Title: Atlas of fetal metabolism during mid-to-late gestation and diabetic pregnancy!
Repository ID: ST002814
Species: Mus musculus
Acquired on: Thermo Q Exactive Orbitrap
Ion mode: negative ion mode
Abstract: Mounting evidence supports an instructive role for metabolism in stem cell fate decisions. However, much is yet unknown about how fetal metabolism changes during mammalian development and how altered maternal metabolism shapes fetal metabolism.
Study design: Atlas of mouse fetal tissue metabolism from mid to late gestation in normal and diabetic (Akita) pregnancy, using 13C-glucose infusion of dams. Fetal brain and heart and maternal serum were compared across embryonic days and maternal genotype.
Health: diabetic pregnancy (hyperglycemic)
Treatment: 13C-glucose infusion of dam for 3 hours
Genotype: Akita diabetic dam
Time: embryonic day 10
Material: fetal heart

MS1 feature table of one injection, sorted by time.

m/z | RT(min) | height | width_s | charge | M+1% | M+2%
182.9557 | 7.95 | 1.1e5 | 81 | - | - | -
144.0053 | 7.95 | 1.1e5 | 75 | - | - | -
193.0347 | 7.95 | 9.7e4 | 31 | - | - | -
180.0294 | 7.95 | 8.9e4 | 53 | - | - | -
302.0992 | 7.95 | 8.4e4 | 19 | - | - | -
324.0935 | 7.95 | 8.1e4 | 22 | - | - | -
217.0824 | 7.95 | 6.8e4 | 22 | - | - | -
326.1089 | 7.95 | 6.3e4 | 15 | - | - | -
308.0719 | 7.95 | 5.7e4 | 25 | - | - | -
181.0248 | 7.95 | 4.6e4 | 28 | - | - | -
295.0935 | 7.95 | 4.3e4 | 15 | - | - | -
136.0393 | 7.95 | 3.4e4 | 72 | - | - | -
112.0109 | 7.95 | 3.1e4 | 12 | - | - | -
155.0338 | 7.95 | 2.6e4 | 15 | - | - | -
134.9601 | 7.95 | 2.1e4 | 25 | - | - | -
307.1146 | 8.00 | 2.8e5 | 19 | 1 | 10 | -
320.0108 | 8.00 | 2.0e5 | 12 | - | - | -
292.0802 | 8.00 | 1.5e5 | 22 | - | - | -
301.1152 | 8.00 | 8.1e4 | 19 | - | - | -
454.1261 | 8.00 | 8.0e4 | 12 | - | - | -
166.0169 | 8.00 | 7.2e4 | 19 | - | - | -
243.0620 | 8.00 | 6.7e4 | 22 | - | - | -
344.0057 | 8.00 | 5.5e4 | 15 | - | - | -
289.0703 | 8.00 | 5.0e4 | 25 | - | - | -
144.0656 | 8.00 | 3.8e4 | 34 | - | - | -
72.0078 | 8.00 | 2.8e4 | 28 | - | - | -
137.0346 | 8.00 | 2.8e4 | 31 | - | - | -
156.0656 | 8.00 | 2.7e4 | 97 | - | - | -
386.1302 | 8.00 | 2.6e4 | 15 | - | - | -
107.0442 | 8.00 | 2.5e4 | 12 | - | - | -
100.0212 | 8.00 | 2.2e4 | 15 | - | - | -
99.0439 | 8.00 | 2.1e4 | 47 | - | - | -
168.0269 | 8.05 | 3.5e5 | 28 | 1 | 17 | 8
146.0910 | 8.05 | 3.2e5 | 22 | 1 | 15 | 7
204.0507 | 8.05 | 1.7e5 | 19 | - | - | -
351.0936 | 8.05 | 1.5e5 | 25 | 1 | 20 | -
357.1336 | 8.05 | 1.1e5 | 22 | - | - | -
397.1143 | 8.05 | 1.1e5 | 15 | - | - | -
146.0352 | 8.05 | 9.0e4 | 18 | - | - | -
162.9570 | 8.05 | 7.2e4 | 723 | - | - | -
190.0351 | 8.05 | 6.5e4 | 44 | - | - | -
184.9671 | 8.05 | 5.7e4 | 73 | - | - | -
361.1017 | 8.05 | 5.3e4 | 15 | - | - | -
469.1257 | 8.05 | 5.2e4 | 15 | - | - | -
280.0205 | 8.05 | 4.9e4 | 18 | - | - | -
202.0026 | 8.05 | 4.8e4 | 25 | - | - | -
540.1988 | 8.05 | 4.1e4 | 18 | - | - | -
337.0629 | 8.05 | 3.9e4 | 28 | - | - | -
205.0711 | 8.05 | 3.7e4 | 22 | - | - | -
337.1280 | 8.05 | 3.5e4 | 25 | - | - | -
223.0281 | 8.05 | 3.4e4 | 31 | - | - | -
349.1200 | 8.05 | 3.1e4 | 25 | - | - | -
383.0835 | 8.05 | 3.0e4 | 15 | - | - | -
213.0775 | 8.05 | 2.2e4 | 25 | - | - | -
152.0011 | 8.10 | 3.0e5 | 22 | - | - | -
293.0990 | 8.10 | 2.9e5 | 18 | 1 | 27 | 21
74.0235 | 8.10 | 2.8e5 | 22 | - | - | -
147.0421 | 8.10 | 2.7e5 | 18 | - | - | -
103.0582 | 8.10 | 2.5e5 | 18 | - | - | -
175.0239 | 8.10 | 2.3e5 | 25 | - | - | -
200.0557 | 8.10 | 2.0e5 | 18 | 1 | 15 | -
476.1647 | 8.10 | 2.0e5 | 18 | 1 | 37 | 24
441.1041 | 8.10 | 1.3e5 | 15 | 1 | 20 | -
498.1473 | 8.10 | 1.2e5 | 18 | 1 | 46 | 27
681.2132 | 8.10 | 7.5e4 | 15 | 1 | 44 | -
104.0615 | 8.10 | 7.3e4 | 18 | - | - | -
96.9572 | 8.10 | 6.1e4 | 15 | - | - | -
96.9430 | 8.10 | 5.7e4 | 18 | - | - | -
512.1772 | 8.10 | 5.6e4 | 18 | - | - | -
188.9618 | 8.10 | 5.5e4 | 18 | - | - | -
292.0676 | 8.10 | 5.5e4 | 22 | - | - | -
180.9513 | 8.10 | 5.4e4 | 34 | - | - | -
407.0889 | 8.10 | 5.1e4 | 18 | - | - | -
243.9581 | 8.10 | 4.9e4 | 18 | - | - | -
184.0007 | 8.10 | 4.5e4 | 28 | - | - | -
282.0285 | 8.10 | 4.3e4 | 34 | - | - | -
534.1599 | 8.10 | 3.8e4 | 15 | - | - | -
96.0079 | 8.10 | 3.3e4 | 515 | - | - | -
219.0507 | 8.10 | 3.3e4 | 47 | - | - | -
247.0933 | 8.10 | 3.2e4 | 31 | - | - | -
266.0412 | 8.10 | 3.1e4 | 34 | - | - | -
99.0068 | 8.10 | 2.9e4 | 25 | - | - | -
91.0208 | 8.10 | 2.7e4 | 82 | - | - | -
94.9693 | 8.10 | 2.6e4 | 59 | - | - | -
170.0200 | 8.10 | 2.5e4 | 12 | - | - | -
235.0457 | 8.10 | 2.4e4 | 25 | - | - | -
326.0727 | 8.10 | 2.3e4 | 15 | - | - | -
185.0809 | 8.10 | 2.2e4 | 69 | - | - | -
315.0683 | 8.10 | 2.2e4 | 15 | - | - | -
77.0132 | 8.10 | 2.0e4 | 25 | - | - | -
195.0293 | 8.10 | 2.0e4 | 31 | - | - | -
152.0108 | 8.15 | 2.8e5 | 22 | - | - | -
225.0641 | 8.15 | 2.7e5 | 22 | - | - | -
146.0933 | 8.15 | 2.4e5 | 18 | 1 | 20 | 10
258.0384 | 8.15 | 2.4e5 | 15 | 1 | 18 | -
659.2310 | 8.15 | 2.3e5 | 18 | 1 | 44 | 33
168.0421 | 8.15 | 2.0e5 | 22 | - | - | -
427.1247 | 8.15 | 1.8e5 | 18 | - | - | -
294.0513 | 8.15 | 1.6e5 | 18 | - | - | -
280.0355 | 8.15 | 1.4e5 | 18 | - | - | -
228.0638 | 8.15 | 1.3e5 | 18 | - | - | -
200.0686 | 8.15 | 1.2e5 | 18 | - | - | -
95.9606 | 8.15 | 9.6e4 | 22 | - | - | -
146.0543 | 8.15 | 8.8e4 | 12 | - | - | -
842.2970 | 8.15 | 8.3e4 | 12 | 1 | 52 | -
189.0398 | 8.15 | 8.1e4 | 53 | - | - | -
96.9586 | 8.15 | 8.1e4 | 18 | - | - | -
695.2440 | 8.15 | 7.1e4 | 15 | - | - | -
135.0386 | 8.15 | 6.9e4 | 9 | - | - | -
226.0482 | 8.15 | 6.3e4 | 15 | - | - | -
397.1293 | 8.15 | 5.7e4 | 18 | - | - | -
98.9726 | 8.15 | 5.6e4 | 22 | - | - | -
96.9715 | 8.15 | 5.1e4 | 22 | - | - | -
548.1903 | 8.15 | 4.7e4 | 15 | - | - | -
245.0561 | 8.15 | 3.8e4 | 22 | - | - | -
321.1412 | 8.15 | 3.8e4 | 12 | - | - | -
624.1697 | 8.15 | 3.8e4 | 12 | - | - | -
283.0981 | 8.15 | 3.2e4 | 22 | - | - | -
154.0255 | 8.15 | 3.1e4 | 43 | - | - | -
127.0389 | 8.15 | 2.7e4 | 34 | - | - | -
186.0249 | 8.15 | 2.6e4 | 25 | - | - | -
261.1494 | 8.15 | 2.3e4 | 25 | - | - | -
118.9504 | 8.15 | 2.2e4 | 15 | - | - | -
185.0561 | 8.15 | 2.2e4 | 12 | - | - | -
237.1338 | 8.15 | 1.5e4 | 28 | - | - | -
84.0079 | 8.20 | 2.8e5 | 360 | - | - | -
146.0236 | 8.20 | 2.7e5 | 9 | - | - | -
182.9910 | 8.20 | 1.2e5 | 50 | - | - | -
211.0242 | 8.20 | 1.1e5 | 22 | - | - | -
131.0815 | 8.20 | 1.1e5 | 22 | - | - | -
365.1244 | 8.20 | 7.8e4 | 18 | - | - | -
117.0546 | 8.20 | 5.1e4 | 28 | - | - | -
96.9935 | 8.20 | 4.5e4 | 22 | - | - | -
184.9872 | 8.20 | 4.4e4 | 69 | - | - | -
196.0245 | 8.20 | 4.1e4 | 25 | - | - | -
244.0224 | 8.20 | 3.9e4 | 22 | - | - | -
343.0911 | 8.20 | 3.4e4 | 15 | - | - | -
331.0549 | 8.20 | 2.6e4 | 15 | - | - | -
221.0662 | 8.20 | 2.5e4 | 22 | - | - | -
152.0344 | 8.20 | 2.2e4 | 63 | - | - | -
132.0688 | 8.25 | 1.7e5 | 12 | 1 | 17 | -
131.9882 | 8.25 | 1.4e5 | 12 | - | - | -
175.0370 | 8.25 | 8.1e4 | 19 | - | - | -
645.2155 | 8.25 | 7.5e4 | 12 | - | - | -
96.9793 | 8.25 | 7.3e4 | 16 | - | - | -
244.1025 | 8.25 | 6.9e4 | 28 | - | - | -
283.1048 | 8.25 | 5.7e4 | 22 | - | - | -
279.0832 | 8.25 | 5.7e4 | 15 | - | - | -
213.0164 | 8.25 | 4.9e4 | 22 | - | - | -
297.0824 | 8.25 | 4.9e4 | 31 | - | - | -
427.0882 | 8.25 | 4.8e4 | 12 | - | - | -
133.0167 | 8.25 | 4.7e4 | 40 | - | - | -
132.0199 | 8.25 | 4.3e4 | 19 | - | - | -
184.9892 | 8.25 | 4.0e4 | 40 | - | - | -
382.1001 | 8.25 | 3.9e4 | 12 | - | - | -
184.9345 | 8.25 | 3.6e4 | 25 | - | - | -
185.1539 | 8.25 | 2.4e4 | 22 | - | - | -
301.0652 | 8.31 | 3.4e5 | 16 | 1 | 29 | 22
114.0185 | 8.31 | 3.2e5 | 19 | 1 | 10 | -
132.0237 | 8.31 | 2.4e5 | 9 | - | - | -
132.0135 | 8.31 | 2.3e5 | 12 | - | - | -
334.1255 | 8.31 | 1.9e5 | 19 | - | - | -
132.0336 | 8.31 | 1.6e5 | 22 | - | - | -
132.0073 | 8.31 | 9.7e4 | 16 | 1 | 15 | -
343.1272 | 8.31 | 9.2e4 | 15 | - | - | -
462.1489 | 8.31 | 7.6e4 | 12 | - | - | -
267.0721 | 8.31 | 6.8e4 | 47 | - | - | -
484.1315 | 8.31 | 4.4e4 | 12 | - | - | -
357.1063 | 8.31 | 3.9e4 | 22 | - | - | -
193.0133 | 8.31 | 3.9e4 | 28 | - | - | -
132.0168 | 8.31 | 3.4e4 | 19 | - | - | -
266.0046 | 8.31 | 3.3e4 | 19 | - | - | -
134.0532 | 8.31 | 1.8e4 | 16 | - | - | -
181.0135 | 8.36 | 2.5e5 | 41 | 1 | 9 | -
133.0262 | 8.36 | 1.1e5 | 22 | - | - | -
142.0498 | 8.36 | 7.9e4 | 28 | - | - | -
174.1024 | 8.36 | 7.4e4 | 9 | - | - | -
448.1336 | 8.36 | 7.3e4 | 13 | - | - | -
265.0676 | 8.36 | 7.3e4 | 16 | - | - | -
329.0602 | 8.36 | 6.9e4 | 16 | - | - | -
321.0873 | 8.36 | 6.7e4 | 22 | - | - | -
174.0118 | 8.36 | 5.0e4 | 34 | - | - | -
272.0888 | 8.36 | 4.3e4 | 25 | - | - | -
278.0519 | 8.36 | 4.1e4 | 19 | - | - | -
215.0321 | 8.36 | 3.7e4 | 22 | - | - | -
247.0394 | 8.36 | 3.1e4 | 13 | - | - | -
187.0240 | 8.36 | 2.5e4 | 22 | - | - | -
159.0289 | 8.41 | 3.3e5 | 28 | - | - | -
132.0115 | 8.41 | 3.0e5 | 19 | - | - | -
300.0489 | 8.41 | 2.2e5 | 22 | 1 | 21 | -
132.0449 | 8.41 | 2.1e5 | 34 | - | - | -
474.1460 | 8.41 | 1.9e5 | 16 | 1 | 31 | -
131.9896 | 8.41 | 1.7e5 | 22 | 1 | 15 | -
343.1177 | 8.41 | 1.2e5 | 19 | - | - | -
366.0674 | 8.41 | 8.5e4 | 19 | - | - | -
337.0780 | 8.41 | 8.5e4 | 22 | - | - | -
303.0235 | 8.41 | 5.4e4 | 13 | - | - | -
182.0425 | 8.41 | 4.7e4 | 22 | - | - | -
184.0358 | 8.41 | 4.5e4 | 16 | - | - | -
236.0772 | 8.41 | 3.1e4 | 19 | - | - | -
374.0857 | 8.41 | 3.0e4 | 16 | - | - | -
306.0497 | 8.41 | 3.0e4 | 13 | - | - | -
354.9939 | 8.41 | 2.8e4 | 16 | - | - | -
216.0121 | 8.41 | 2.7e4 | 19 | - | - | -
279.0267 | 8.41 | 2.3e4 | 13 | - | - | -
125.0233 | 8.41 | 1.8e4 | 35 | - | - | -
154.0111 | 8.46 | 3.1e5 | 19 | 1 | 19 | -
304.0440 | 8.46 | 1.3e5 | 13 | - | - | -
305.9954 | 8.46 | 1.1e5 | 16 | - | - | -
235.9939 | 8.46 | 1.0e5 | 16 | - | - | -
243.0983 | 8.46 | 8.8e4 | 19 | - | - | -
558.0638 | 8.46 | 8.8e4 | 19 | - | - | -
214.0116 | 8.46 | 7.8e4 | 16 | - | - | -
346.0391 | 8.46 | 7.2e4 | 13 | - | - | -
384.0782 | 8.46 | 6.4e4 | 13 | - | - | -
191.0097 | 8.46 | 6.2e4 | 16 | - | - | -
190.9913 | 8.46 | 5.9e4 | 25 | - | - | -
132.0506 | 8.46 | 5.8e4 | 22 | - | - | -
206.0089 | 8.46 | 5.7e4 | 25 | - | - | -
187.9872 | 8.46 | 5.2e4 | 22 | - | - | -
326.0257 | 8.46 | 5.0e4 | 13 | - | - | -
264.0408 | 8.46 | 4.9e4 | 19 | - | - | -
352.9964 | 8.46 | 4.8e4 | 16 | - | - | -
209.0123 | 8.46 | 4.6e4 | 25 | - | - | -
284.0387 | 8.46 | 4.1e4 | 16 | - | - | -
342.1119 | 8.46 | 3.2e4 | 22 | - | - | -
218.0303 | 8.46 | 3.2e4 | 56 | - | - | -
169.9850 | 8.46 | 3.1e4 | 13 | - | - | -
308.0985 | 8.46 | 2.7e4 | 13 | - | - | -
204.0045 | 8.46 | 2.2e4 | 28 | - | - | -
202.0349 | 8.46 | 2.1e4 | 16 | - | - | -
79.9557 | 8.46 | 1.5e4 | 35 | - | - | -
487.0993 | 8.52 | 1.7e5 | 19 | - | - | -
390.9813 | 8.52 | 1.5e5 | 32 | 1 | 18 | -
99.0075 | 8.52 | 1.3e5 | 28 | - | - | -
364.9847 | 8.52 | 1.3e5 | 16 | - | - | -
382.9955 | 8.52 | 1.1e5 | 32 | - | - | -
304.0609 | 8.52 | 1.1e5 | 19 | - | - | -
158.9510 | 8.52 | 1.1e5 | 19 | - | - | -
243.0873 | 8.52 | 8.4e4 | 19 | - | - | -
190.0136 | 8.52 | 8.0e4 | 22 | - | - | -
533.1355 | 8.52 | 6.8e4 | 16 | - | - | -
83.0126 | 8.52 | 6.5e4 | 32 | - | - | -
551.1463 | 8.52 | 6.1e4 | 19 | - | - | -
364.0500 | 8.52 | 6.1e4 | 16 | - | - | -
191.0280 | 8.52 | 5.7e4 | 25 | - | - | -
423.0907 | 8.52 | 5.6e4 | 13 | - | - | -
224.0233 | 8.52 | 5.5e4 | 22 | - | - | -
186.0398 | 8.52 | 5.3e4 | 37 | - | - | -
236.9291 | 8.52 | 5.0e4 | 16 | - | - | -
194.0038 | 8.52 | 4.3e4 | 13 | - | - | -
292.0622 | 8.52 | 3.4e4 | 13 | - | - | -
207.0507 | 8.52 | 3.4e4 | 22 | - | - | -
162.0398 | 8.52 | 3.1e4 | 50 | - | - | -
442.9621 | 8.52 | 3.0e4 | 25 | - | - | -
129.0341 | 8.52 | 2.9e4 | 16 | - | - | -
187.0139 | 8.52 | 2.5e4 | 44 | - | - | -
228.2046 | 8.52 | 1.5e4 | 68 | - | - | -
111.0076 | 8.57 | 3.5e5 | 32 | 1 | 6 | -
429.0578 | 8.57 | 2.5e5 | 16 | - | - | -
273.0018 | 8.57 | 2.3e5 | 16 | - | - | -
165.0395 | 8.57 | 2.2e5 | 38 | - | - | -
274.1046 | 8.57 | 2.0e5 | 19 | - | - | -
363.0336 | 8.57 | 1.9e5 | 16 | - | - | -
85.0283 | 8.57 | 1.8e5 | 38 | - | - | -
381.0440 | 8.57 | 1.6e5 | 16 | - | - | -
280.1037 | 8.57 | 1.1e5 | 19 | - | - | -
372.9706 | 8.57 | 8.8e4 | 32 | - | - | -
314.9580 | 8.57 | 7.0e4 | 16 | - | - | -
182.8986 | 8.57 | 6.8e4 | 41 | - | - | -
355.0518 | 8.57 | 6.2e4 | 25 | - | - | -
337.0414 | 8.57 | 6.1e4 | 19 | - | - | -
152.9795 | 8.57 | 5.5e4 | 25 | - | - | -
294.9932 | 8.57 | 5.4e4 | 32 | - | - | -
389.9851 | 8.57 | 4.0e4 | 29 | - | - | -
496.0874 | 8.57 | 4.0e4 | 12 | - | - | -
209.0083 | 8.57 | 3.8e4 | 38 | - | - | -
208.0459 | 8.57 | 3.7e4 | 32 | - | - | -
198.9536 | 8.57 | 3.5e4 | 48 | - | - | -
192.9875 | 8.57 | 3.2e4 | 12 | - | - | -
243.0483 | 8.57 | 3.2e4 | 16 | - | - | -
371.9743 | 8.57 | 2.7e4 | 25 | - | - | -
468.9586 | 8.57 | 2.4e4 | 22 | - | - | -
209.0626 | 8.57 | 2.4e4 | 12 | - | - | -
237.0912 | 8.57 | 1.6e4 | 29 | - | - | -
291.0123 | 8.62 | 2.5e5 | 16 | - | - | -
313.0040 | 8.62 | 7.5e4 | 35 | - | - | -
409.0429 | 8.62 | 7.3e4 | 19 | - | - | -
191.0104 | 8.62 | 6.4e4 | 25 | - | - | -
260.0234 | 8.62 | 5.9e4 | 22 | - | - | -
203.0668 | 8.62 | 5.7e4 | 29 | - | - | -
552.1452 | 8.62 | 5.6e4 | 19 | - | - | -
292.0099 | 8.62 | 5.5e4 | 12 | - | - | -
191.0118 | 8.62 | 4.4e4 | 13 | - | - | -
424.0374 | 8.62 | 4.1e4 | 13 | - | - | -
302.0283 | 8.62 | 4.1e4 | 13 | - | - | -
213.0011 | 8.62 | 3.4e4 | 25 | - | - | -
313.9925 | 8.62 | 3.3e4 | 12 | - | - | -
217.0154 | 8.62 | 3.0e4 | 28 | - | - | -
190.9830 | 8.62 | 2.8e4 | 25 | - | - | -
293.0126 | 8.62 | 2.7e4 | 19 | - | - | -
710.0446 | 8.62 | 2.1e4 | 16 | - | - | -
129.0132 | 8.62 | 2.1e4 | 19 | - | - | -
312.0077 | 8.62 | 2.1e4 | 25 | - | - | -
147.0045 | 8.62 | 2.0e4 | 25 | - | - | -
408.0465 | 8.62 | 1.9e4 | 16 | - | - | -
427.0530 | 8.67 | 8.4e4 | 16 | - | - | -
130.0611 | 8.67 | 5.9e4 | 16 | - | - | -
515.0551 | 8.67 | 5.6e4 | 19 | - | - | -
534.0645 | 8.67 | 5.2e4 | 13 | - | - | -
393.0946 | 8.67 | 4.9e4 | 16 | - | - | -
209.9942 | 8.67 | 4.9e4 | 13 | - | - | -
147.0090 | 8.67 | 4.5e4 | 32 | - | - | -
149.0330 | 8.67 | 4.5e4 | 38 | - | - | -
272.0031 | 8.67 | 4.5e4 | 19 | - | - | -
533.0655 | 8.67 | 4.2e4 | 16 | - | - | -
250.9725 | 8.67 | 4.2e4 | 13 | - | - | -
305.5434 | 8.67 | 3.9e4 | 13 | - | - | -
337.0554 | 8.67 | 3.6e4 | 12 | - | - | -
341.0041 | 8.67 | 3.2e4 | 13 | - | - | -
442.0481 | 8.67 | 3.0e4 | 13 | - | - | -
345.0102 | 8.67 | 2.6e4 | 13 | - | - | -
326.0383 | 8.67 | 2.4e4 | 13 | - | - | -
222.0075 | 8.67 | 2.2e4 | 13 | - | - | -
206.0462 | 8.67 | 2.0e4 | 26 | - | - | -
176.0274 | 8.67 | 1.8e4 | 23 | - | - | -
142.0863 | 8.67 | 1.5e4 | 26 | - | - | -
613.1395 | 8.72 | 2.9e5 | 20 | 1 | 26 | 12
148.0322 | 8.72 | 2.9e5 | 41 | 1 | 18 | -
612.0940 | 8.72 | 2.8e5 | 19 | 1 | 25 | 12
364.0278 | 8.72 | 2.1e5 | 16 | - | - | -
817.1103 | 8.72 | 1.8e5 | 16 | 1 | 32 | -
258.0384 | 8.72 | 1.7e5 | 19 | - | - | -
628.0563 | 8.72 | 1.6e5 | 19 | 1 | 30 | 14
382.0384 | 8.72 | 1.5e5 | 16 | - | - | -
443.0462 | 8.72 | 1.5e5 | 16 | - | - | -
120.9797 | 8.72 | 1.1e5 | 16 | - | - | -
611.0901 | 8.72 | 1.1e5 | 19 | - | - | -
397.0387 | 8.72 | 9.2e4 | 16 | - | - | -
112.0392 | 8.72 | 9.1e4 | 29 | - | - | -
839.0925 | 8.72 | 9.0e4 | 16 | - | - | -
288.0058 | 8.72 | 7.9e4 | 22 | - | - | -
190.0175 | 8.72 | 6.6e4 | 29 | - | - | -
421.1163 | 8.72 | 6.2e4 | 19 | - | - | -
229.0827 | 8.72 | 5.5e4 | 26 | - | - | -
265.9861 | 8.72 | 4.9e4 | 16 | - | - | -
402.0086 | 8.72 | 4.8e4 | 13 | - | - | -
493.0264 | 8.72 | 4.3e4 | 13 | - | - | -
637.0587 | 8.72 | 4.3e4 | 13 | - | - | -
247.9844 | 8.72 | 3.5e4 | 19 | - | - | -
147.0762 | 8.72 | 3.3e4 | 35 | - | - | -
217.0350 | 8.72 | 3.0e4 | 44 | - | - | -
184.9537 | 8.72 | 2.9e4 | 30 | - | - | -
644.0252 | 8.72 | 2.8e4 | 13 | - | - | -
239.0163 | 8.72 | 2.4e4 | 13 | - | - | -
402.9736 | 8.72 | 2.3e4 | 20 | - | - | -
202.0717 | 8.72 | 2.1e4 | 23 | - | - | -
141.0180 | 8.72 | 1.7e4 | 39 | - | - | -
193.1073 | 8.72 | 1.5e4 | 46 | - | - | -
338.9885 | 8.78 | 3.4e5 | 16 | - | - | -
243.0273 | 8.78 | 3.3e5 | 16 | 1 | 7 | -
171.9999 | 8.78 | 2.3e5 | 20 | - | - | -
316.0342 | 8.78 | 1.8e5 | 33 | - | - | -
246.9678 | 8.78 | 1.7e5 | 20 | - | - | -
163.0239 | 8.78 | 1.4e5 | 29 | - | - | -
341.9986 | 8.78 | 8.8e4 | 13 | - | - | -
73.0282 | 8.78 | 8.2e4 | 38 | - | - | -
317.0278 | 8.78 | 6.9e4 | 13 | - | - | -
260.9934 | 8.78 | 6.4e4 | 16 | - | - | -
171.0404 | 8.78 | 6.0e4 | 23 | - | - | -
273.0381 | 8.78 | 5.0e4 | 23 | - | - | -
190.9719 | 8.78 | 4.5e4 | 16 | - | - | -
616.1490 | 8.78 | 3.4e4 | 16 | - | - | -
134.9600 | 8.78 | 3.0e4 | 45 | - | - | -
448.0043 | 8.78 | 2.2e4 | 13 | - | - | -
222.0152 | 8.78 | 2.0e4 | 16 | - | - | -
299.0272 | 8.78 | 1.9e4 | 23 | - | - | -
269.2486 | 8.78 | 1.5e4 | 23 | - | - | -
324.9452 | 8.83 | 7.4e4 | 19 | - | - | -
253.0500 | 8.83 | 4.5e4 | 26 | - | - | -
112.0504 | 8.83 | 4.5e4 | 87 | - | - | -
342.9557 | 8.83 | 3.9e4 | 13 | - | - | -
122.9664 | 8.83 | 3.6e4 | 32 | - | - | -
189.0508 | 8.83 | 3.2e4 | 19 | - | - | -
156.9422 | 8.83 | 3.0e4 | 29 | - | - | -
513.1326 | 8.83 | 2.5e4 | 16 | - | - | -
250.0366 | 8.83 | 2.1e4 | 26 | - | - | -
249.9779 | 8.83 | 2.0e4 | 13 | - | - | -
258.9210 | 8.83 | 2.0e4 | 22 | - | - | -
248.0411 | 8.83 | 1.9e4 | 19 | - | - | -
90.0266 | 8.83 | 1.9e4 | 45 | - | - | -
351.0474 | 8.89 | 2.2e5 | 16 | - | - | -
310.0098 | 8.89 | 1.2e5 | 13 | - | - | -
373.0292 | 8.89 | 1.0e5 | 16 | - | - | -
172.9571 | 8.89 | 9.9e4 | 39 | - | - | -
233.0776 | 8.89 | 9.3e4 | 20 | - | - | -
140.0042 | 8.89 | 4.6e4 | 13 | - | - | -
172.0243 | 8.89 | 4.5e4 | 49 | - | - | -
315.0124 | 8.89 | 4.2e4 | 16 | - | - | -
157.0133 | 8.89 | 3.8e4 | 19 | - | - | -
